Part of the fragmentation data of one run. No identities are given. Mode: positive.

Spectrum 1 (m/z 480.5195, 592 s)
107.977=486
111.038=486
144.076=881
219.211=657
226.945=486
236.169=841
242.288=552
243.936=565
256.300=526
269.311=473
330.192=513
335.147=539
342.256=526
343.133=539
344.228=500
345.237=657
397.234=460
423.249=460
432.892=460
437.721=789
439.296=460
441.301=999
442.300=565
445.310=657
463.812=539
477.211=473
477.281=513
478.251=526

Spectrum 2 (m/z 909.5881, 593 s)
140.070=511
197.972=465
226.952=918
256.960=476
265.964=453
273.139=465
286.045=592
294.933=801
302.218=523
352.905=465
362.923=999
371.161=918
421.911=465
430.913=848
432.929=743
455.344=465
493.825=488
566.886=511
572.905=488
634.884=453
651.866=476
703.868=836
763.527=500
770.848=523
817.952=604
838.639=755
838.828=476
841.853=465

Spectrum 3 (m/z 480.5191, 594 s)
127.831=500
132.988=513
148.088=624
174.085=583
210.124=624
221.140=541
222.138=500
242.282=638
256.304=999
259.320=638
330.232=527
332.184=541
332.348=513
381.395=513
411.223=569
413.282=818
417.203=597
436.223=500
436.934=736
443.205=583
444.317=888
444.808=818
447.278=513
477.794=624
478.312=597
478.490=569
478.532=583
478.752=597

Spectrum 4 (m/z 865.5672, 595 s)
172.114=612
226.949=937
242.924=525
255.973=525
286.042=537
306.897=574
312.933=512
325.160=737
329.091=550
362.930=550
456.054=562
472.122=612
479.192=550
480.888=574
496.913=587
560.027=587
563.497=999
566.892=625
665.463=512
678.898=587
719.860=587
727.016=512
817.543=525
861.578=574
861.653=799
863.470=712
863.558=762
863.897=537

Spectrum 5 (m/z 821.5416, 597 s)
150.129=584
158.967=623
164.922=584
197.114=545
216.922=506
228.955=519
243.942=519
288.915=558
302.180=584
309.237=610
330.102=610
357.141=623
362.922=999
377.263=532
432.937=493
443.066=506
563.494=869
647.476=636
655.611=623
658.626=649
665.791=532
686.385=532
686.859=662
702.833=545
755.443=493
818.524=778
819.509=506
819.552=532

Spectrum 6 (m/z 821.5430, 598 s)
158.963=271
191.937=293
195.115=371
226.950=999
243.936=271
265.964=285
298.342=307
315.186=278
362.922=471
399.036=271
404.925=293
417.154=278
427.308=278
430.907=521
462.403=314
467.536=350
480.298=350
558.389=321
566.421=328
591.507=371
621.414=321
646.593=293
742.443=321
753.511=342
803.311=285
817.507=278
817.718=293
819.296=285

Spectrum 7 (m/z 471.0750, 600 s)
116.053=204
128.145=222
128.954=200
172.115=999
173.121=245
174.122=182
197.972=191
226.961=186
265.960=281
268.020=318
269.964=195
283.178=345
288.038=200
294.027=222
373.219=195
400.799=232
401.261=209
405.843=245
406.332=191
415.311=218
434.300=204
456.261=268
468.312=245
468.541=386
468.809=595
469.248=245
469.294=876
469.382=486

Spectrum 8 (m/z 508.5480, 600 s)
144.076=517
172.111=368
185.900=482
253.156=414
256.262=482
256.307=574
265.954=414
266.938=517
273.793=482
279.194=574
284.296=850
285.322=551
289.926=425
303.136=471
349.201=551
382.203=448
389.203=425
421.233=333
425.183=402
460.228=425
465.241=448
471.106=999
487.798=448
505.131=425
505.290=551
505.332=517
505.399=414
506.268=551

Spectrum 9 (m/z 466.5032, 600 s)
203.146=749
226.948=472
228.203=513
239.163=513
242.278=500
252.849=694
262.035=555
377.232=597
400.206=569
423.249=680
424.461=486
429.309=500
449.148=555
463.277=999
463.768=708
464.280=694

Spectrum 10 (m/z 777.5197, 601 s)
166.084=270
226.951=999
243.948=398
299.919=398
300.968=330
301.140=293
304.913=263
305.170=285
310.193=391
313.282=270
320.857=338
366.270=293
366.908=323
401.932=315
428.416=293
445.277=293
447.912=406
457.296=368
467.825=315
484.653=263
495.295=278
507.859=293
523.327=285
564.369=315
578.847=278
615.600=383
640.923=315
646.452=293

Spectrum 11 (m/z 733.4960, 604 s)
90.976=387
123.119=504
133.084=369
158.965=450
226.954=801
227.954=342
231.104=351
248.071=369
270.983=495
313.218=459
313.299=612
320.904=504
327.925=459
331.304=432
362.928=999
401.286=387
413.262=378
424.310=504
429.338=342
430.917=621
447.924=486
460.924=405
495.007=432
595.803=396
630.091=405
664.472=360
696.421=450
731.527=459

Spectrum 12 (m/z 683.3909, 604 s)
129.984=698
131.049=616
134.022=670
213.105=711
226.950=711
236.943=548
257.107=506
265.961=616
277.027=807
297.281=548
300.960=520
481.988=548
509.151=534
552.358=753
560.319=561
583.442=534
594.822=520
613.341=548
615.346=520
617.264=575
639.397=670
644.414=630
645.437=794
647.464=999
663.467=561
680.418=794
681.410=602
681.572=561

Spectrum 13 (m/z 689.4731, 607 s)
142.941=999
158.971=483
163.937=358
179.070=341
226.949=758
233.172=400
238.948=408
241.923=316
250.229=325
265.967=341
308.243=383
420.888=383
427.283=375
428.345=308
430.909=524
453.927=458
457.363=333
469.918=375
488.788=391
515.344=375
563.513=308
614.385=316
621.408=316
646.456=366
647.462=408
685.433=508
686.426=358
687.455=666

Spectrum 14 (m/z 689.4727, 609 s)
113.137=217
142.937=793
147.104=211
164.916=211
166.913=312
167.011=201
171.008=291
184.965=201
197.972=196
226.951=396
265.967=259
300.991=222
309.275=243
355.161=217
401.329=211
416.882=190
442.301=206
489.888=254
501.857=291
519.390=185
520.384=185
551.520=185
588.384=243
621.410=180
645.443=476
647.462=999
648.471=518
655.921=190

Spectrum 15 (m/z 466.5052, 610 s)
116.051=415
123.939=393
189.094=617
262.096=584
265.958=371
270.982=483
283.178=460
288.930=438
329.199=516
366.666=516
373.719=550
397.221=438
420.212=539
425.268=426
427.287=516
463.182=449
463.331=314
463.384=415
463.769=999
464.224=438
464.276=539
464.305=831
464.777=561

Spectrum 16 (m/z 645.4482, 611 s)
116.053=295
142.941=999
144.937=218
158.968=557
172.116=246
181.083=262
185.887=240
194.016=262
226.955=377
304.975=224
347.185=197
362.924=339
372.346=257
430.900=197
471.129=202
473.100=191
510.877=262
556.796=229
573.848=257
599.149=251
605.239=191
614.291=197
620.407=240
628.285=328
639.391=224
642.430=229
642.516=333
643.439=295

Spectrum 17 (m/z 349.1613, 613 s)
179.139=354
218.175=346
236.925=322
347.133=291
347.163=299
347.209=299
347.262=999

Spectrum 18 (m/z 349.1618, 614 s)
128.959=624
143.132=636
218.179=488
223.127=522
241.889=465
256.208=579
283.960=500
303.275=511
309.118=567
318.158=601
347.126=340
347.179=477
347.243=999

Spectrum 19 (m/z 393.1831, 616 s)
129.991=456
133.086=456
137.127=456
142.934=369
149.024=767
158.966=359
191.007=359
215.048=388
226.948=543
226.972=427
238.906=359
239.154=408
256.967=349
284.298=408
311.298=369
322.864=475
322.957=378
342.978=340
348.298=417
350.277=408
351.164=388
352.332=524
390.253=446
391.192=718
391.219=999
391.270=417
391.334=446

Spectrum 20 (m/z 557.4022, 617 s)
122.013=384
123.099=598
203.919=384
216.919=357
226.951=455
232.137=473
233.072=366
255.979=500
268.854=455
276.934=428
301.133=375
303.195=384
332.947=393
333.164=437
336.924=428
357.224=384
361.120=410
410.225=402
473.432=357
475.713=446
491.339=384
515.313=428
538.522=410
553.881=357
554.367=767
554.878=999
555.285=500
555.379=776

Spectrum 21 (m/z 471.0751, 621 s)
116.051=118
128.144=99
158.963=91
172.116=289
173.118=123
175.119=91
178.126=176
197.973=118
226.954=79
265.959=368
289.090=125
302.278=96
315.964=94
359.881=94
427.283=154
428.294=178
450.436=89
452.369=87
454.207=144
467.812=94
468.541=168
469.289=144
469.387=999
469.465=72

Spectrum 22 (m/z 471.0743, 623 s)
128.145=111
129.146=113
151.070=96
158.961=96
172.115=588
200.949=194
201.968=125
210.118=98
232.131=145
264.949=107
265.962=176
286.027=158
296.030=91
319.878=102
321.118=100
337.139=102
338.145=105
347.092=111
427.280=341
427.337=105
428.288=105
437.792=107
468.245=134
468.294=169
468.513=136
468.546=131
469.284=578
469.385=999

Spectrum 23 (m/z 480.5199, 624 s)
226.960=356
228.265=425
242.280=257
243.935=213
255.164=282
256.297=267
257.305=257
264.922=213
265.964=208
270.144=208
274.067=217
284.986=227
287.154=213
311.297=277
344.147=208
345.200=217
364.888=223
413.265=272
441.195=223
441.299=999
442.299=524
443.233=213
444.311=316
477.293=287
477.361=213
478.029=232
478.295=223
478.430=272

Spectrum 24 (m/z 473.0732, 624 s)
116.052=115
122.096=69
135.001=86
172.113=403
173.117=75
200.955=69
238.158=67
238.914=87
269.951=73
270.020=69
270.972=255
275.029=84
289.086=73
370.299=100
404.869=91
405.338=78
413.338=100
424.338=71
441.772=124
442.262=77
453.778=66
459.285=109
470.394=104
470.798=89
471.103=999
471.264=93
471.304=272
471.395=66

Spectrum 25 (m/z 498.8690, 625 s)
90.980=90
158.962=246
175.952=78
224.127=82
226.952=999
255.304=120
294.937=130
362.920=147
385.005=84
396.171=80
428.271=76
430.914=172
431.195=92
432.084=101
441.195=86
455.139=61
456.138=82
456.301=73
461.809=97
463.285=80
465.099=86
476.941=97
495.579=90
496.167=88
496.323=73
496.557=82
496.826=82
497.335=97

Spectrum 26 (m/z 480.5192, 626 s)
129.986=184
162.939=245
210.109=276
226.951=180
234.160=175
242.291=263
256.303=180
277.924=193
312.084=171
313.323=166
365.047=193
367.164=267
401.017=210
413.272=386
420.787=210
434.142=193
441.111=166
441.294=999
442.297=565
442.504=188
447.403=184
449.776=175
462.543=193
464.810=188
477.328=166
478.158=171
478.314=298
478.781=188

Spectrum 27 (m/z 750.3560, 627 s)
134.998=80
158.965=66
182.890=57
226.950=85
230.926=57
251.916=67
263.231=71
274.950=70
277.096=64
312.302=59
320.925=60
333.266=70
378.915=60
379.915=59
453.274=77
465.339=69
510.350=76
610.818=57
653.330=78
694.357=57
696.347=57
709.376=999
710.381=346
711.176=62
711.379=401
712.378=213
747.488=62
748.577=62

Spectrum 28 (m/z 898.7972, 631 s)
214.966=81
226.955=153
256.977=88
270.973=75
287.229=82
294.939=93
308.073=90
322.057=86
354.892=125
364.908=90
406.963=79
440.261=75
461.216=77
480.426=72
480.550=999
481.556=421
481.737=81
483.298=79
498.905=95
500.220=86
607.269=75
635.283=88
648.458=77
664.309=75
721.645=74
784.523=84
868.772=74
897.167=84

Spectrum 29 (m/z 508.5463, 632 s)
121.028=37
133.086=35
158.966=57
167.009=39
187.146=35
226.955=41
234.899=37
255.136=40
256.259=33
257.266=100
270.316=35
284.291=105
284.316=37
288.924=45
302.914=33
311.941=40
341.359=43
421.225=37
439.156=37
441.296=478
442.301=61
444.798=42
445.004=35
458.275=34
471.104=36
487.808=35
506.573=85
508.548=999

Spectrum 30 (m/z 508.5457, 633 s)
114.028=56
132.983=59
158.961=84
189.018=64
220.942=90
230.110=56
256.264=155
259.112=105
299.192=57
303.895=59
303.989=62
316.159=60
324.317=60
362.395=84
365.105=69
416.850=57
441.299=618
442.299=348
444.353=81
448.352=59
457.321=67
473.043=60
499.356=62
505.348=90
506.331=60
506.411=59
506.573=74
508.547=999

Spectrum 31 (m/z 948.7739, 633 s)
147.119=72
158.965=159
226.951=324
232.911=62
284.906=61
302.938=62
320.872=62
336.916=63
437.196=55
441.299=999
441.381=63
442.305=243
447.926=92
451.323=67
481.569=61
506.940=67
530.527=92
533.587=72
647.455=65
709.846=63
741.560=58
746.880=57
813.349=63
833.495=82
848.350=59
907.082=70
945.623=212
945.743=70

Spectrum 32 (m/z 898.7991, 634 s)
134.020=57
164.922=50
167.004=47
198.973=50
216.927=105
226.951=52
231.065=49
266.958=50
371.165=57
392.299=67
393.289=49
418.933=49
430.906=47
440.185=49
441.293=54
441.351=50
447.897=49
480.549=999
481.553=404
482.557=155
486.916=50
491.233=54
537.234=46
554.367=46
559.029=46
651.430=57
851.489=50
894.599=65

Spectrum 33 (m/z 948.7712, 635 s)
158.958=69
177.107=66
226.949=408
265.970=174
269.987=66
270.979=71
291.222=69
322.957=82
338.138=76
353.151=76
371.234=71
441.297=999
442.307=274
443.308=139
447.914=69
472.913=81
498.904=72
507.263=71
533.523=68
535.267=90
549.211=79
550.625=72
626.246=72
673.924=74
716.932=92
745.842=72
945.631=111
946.615=206

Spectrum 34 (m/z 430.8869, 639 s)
95.086=61
99.084=60
129.987=55
135.116=76
158.964=364
161.960=52
184.892=54
210.112=98
221.095=71
226.952=999
227.948=51
247.893=83
252.871=60
311.300=48
354.933=58
361.184=61
362.927=99
428.269=66
429.138=61
429.247=61
429.316=151
429.379=61

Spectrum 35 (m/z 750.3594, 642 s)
226.952=26
693.343=61
694.353=52
695.356=38
709.381=999
710.384=602
711.378=458
712.383=219
713.384=58

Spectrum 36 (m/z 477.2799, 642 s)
117.055=380
128.954=434
150.127=391
172.110=391
174.114=521
184.898=500
207.008=424
207.174=456
226.954=478
242.288=391
256.970=554
289.204=434
290.021=478
294.286=467
301.136=413
337.148=380
393.198=434
394.980=500
438.996=565
457.397=467
459.281=999
474.104=380
474.318=510
475.110=532
475.299=369
475.334=391

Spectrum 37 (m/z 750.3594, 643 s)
226.952=37
693.347=47
694.346=30
695.341=28
709.379=999
709.467=22
710.382=460
711.380=590
712.380=224
713.385=50

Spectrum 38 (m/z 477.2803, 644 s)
116.055=443
139.110=522
149.024=545
182.900=432
196.997=409
225.132=567
226.948=488
228.275=511
242.281=545
288.146=465
313.266=397
329.212=454
339.162=465
339.221=477
420.350=636
437.056=409
458.823=534
474.114=954
474.345=931
474.824=454
475.100=999
475.269=488
475.319=511
477.278=352

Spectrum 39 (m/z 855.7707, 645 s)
167.013=21
226.951=102
314.010=22
378.879=20
379.916=21
441.297=999
442.300=244
443.120=21
443.307=28
498.893=29
540.342=21
688.794=21
719.847=48
720.609=29
853.604=28

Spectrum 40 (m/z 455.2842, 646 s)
127.147=272
133.084=268
166.086=227
175.018=454
217.098=237
219.087=227
226.950=227
267.973=227
305.200=252
315.155=262
317.947=293
329.234=232
354.097=257
371.199=257
385.171=237
393.207=328
400.974=262
413.261=232
419.268=232
419.320=611
427.282=242
449.274=232
452.475=242
452.509=278
453.239=257
453.293=999
453.481=318
453.773=257

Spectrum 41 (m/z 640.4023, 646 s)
136.113=287
137.118=213
158.018=247
165.011=232
184.881=282
214.149=534
215.143=252
221.116=247
255.230=410
265.967=257
267.022=218
272.198=232
283.263=999
300.967=282
302.720=247
303.985=218
311.292=282
336.941=218
393.190=213
438.153=232
499.920=213
509.267=257
570.981=237
576.621=227
638.388=302
638.474=341
638.609=237
638.669=331

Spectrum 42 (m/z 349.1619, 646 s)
147.002=633
160.137=616
197.119=999
208.879=633
224.132=749
279.170=916
282.980=683
307.258=666
331.256=899
347.167=733
347.247=683

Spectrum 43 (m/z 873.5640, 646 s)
120.082=87
134.998=87
158.966=104
226.951=145
243.942=96
247.949=79
265.960=85
349.201=113
354.895=102
362.927=194
439.520=87
441.296=665
442.294=136
443.301=132
450.988=92
453.283=89
454.295=83
455.312=999
456.318=181
457.271=183
459.271=158
464.189=90
473.163=106
566.893=83
583.888=81
593.286=115
597.279=87
832.284=90

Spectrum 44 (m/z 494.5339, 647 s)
128.142=160
158.964=248
184.895=179
184.973=153
189.012=183
207.999=147
213.009=144
221.921=160
226.952=999
240.278=144
242.281=209
243.134=160
285.116=144
294.947=147
371.191=170
412.314=163
430.919=235
450.975=150
455.121=310
455.311=738
456.318=382
457.124=245
460.850=183
461.406=147
464.261=189
467.819=157
491.304=303
492.543=597

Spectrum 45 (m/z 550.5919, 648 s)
130.160=251
134.119=358
139.075=214
142.937=812
148.034=219
158.958=230
199.088=246
225.039=208
226.954=235
227.199=214
268.302=214
282.281=224
282.338=320
298.341=214
305.141=224
358.691=262
373.160=219
414.771=310
417.007=240
432.270=347
441.295=240
455.309=224
476.528=219
481.259=363
506.562=235
508.541=999
509.541=358
548.565=219

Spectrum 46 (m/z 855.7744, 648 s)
158.965=34
226.947=98
226.988=40
242.244=32
320.859=32
344.168=32
360.272=38
362.928=67
379.243=31
379.915=52
430.913=46
439.145=39
441.235=40
441.296=999
442.299=317
447.912=57
455.336=57
482.332=32
559.187=32
567.889=35
608.341=41
643.432=48
677.548=32
701.417=38
719.859=51
851.578=32
852.443=50
853.607=57

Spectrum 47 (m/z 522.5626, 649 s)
184.886=244
213.114=164
222.909=136
254.284=127
282.314=210
303.905=148
317.954=127
320.863=291
341.262=124
382.381=136
385.091=127
386.173=170
388.848=229
398.359=127
440.200=145
441.290=136
442.320=164
455.309=455
456.317=356
456.839=130
456.933=148
462.317=130
490.808=130
498.892=127
519.231=173
520.379=130
520.579=182
522.563=999

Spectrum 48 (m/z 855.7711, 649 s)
133.987=35
173.112=35
174.085=48
226.950=202
294.937=80
315.152=58
321.813=36
388.896=40
395.960=37
427.285=74
428.288=33
439.140=38
441.295=999
442.299=256
447.898=47
456.303=33
482.319=53
494.559=44
510.574=37
562.505=34
583.872=44
651.839=37
677.553=34
719.849=62
721.607=38
725.019=40
797.595=40
852.555=57

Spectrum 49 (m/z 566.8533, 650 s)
121.030=81
136.110=70
158.966=264
158.998=85
159.968=140
177.118=84
218.199=96
226.950=957
283.315=81
293.136=71
294.937=250
296.870=78
362.925=999
415.197=70
430.914=595
496.234=71
498.900=70
518.230=73
522.561=106
523.572=101
547.346=73
550.385=82
563.498=152
564.300=104
564.513=126
564.609=146
564.853=124
565.335=180

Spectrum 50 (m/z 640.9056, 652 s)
122.096=120
137.115=110
150.131=149
158.965=117
171.070=117
173.154=120
216.922=122
226.954=232
255.235=168
283.264=149
284.270=213
300.973=115
301.216=113
311.299=110
362.924=113
416.272=163
439.145=132
463.795=141
471.926=110
570.943=108
601.362=125
605.410=117
633.106=139
638.482=175
638.540=139
638.580=108
638.613=208
639.402=999

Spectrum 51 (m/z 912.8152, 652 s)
121.060=101
146.913=101
160.966=112
226.952=177
243.941=130
319.187=112
362.927=125
383.304=110
430.920=143
459.331=132
480.557=229
481.548=101
482.367=114
482.554=103
494.566=999
495.567=383
496.575=114
629.795=105
641.093=101
708.869=103
781.429=103
841.539=110
858.796=116
877.665=101
909.549=152
909.662=211
910.545=130
910.674=253

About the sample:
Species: Cyanobacteria
MS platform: maXis
Study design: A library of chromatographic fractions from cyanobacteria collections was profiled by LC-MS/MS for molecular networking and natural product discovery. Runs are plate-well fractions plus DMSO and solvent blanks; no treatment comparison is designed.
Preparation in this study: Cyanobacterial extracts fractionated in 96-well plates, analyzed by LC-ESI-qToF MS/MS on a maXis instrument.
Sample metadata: method: LC-ESI-qToF MS/MS, maXis
Study: Cyanobacteria
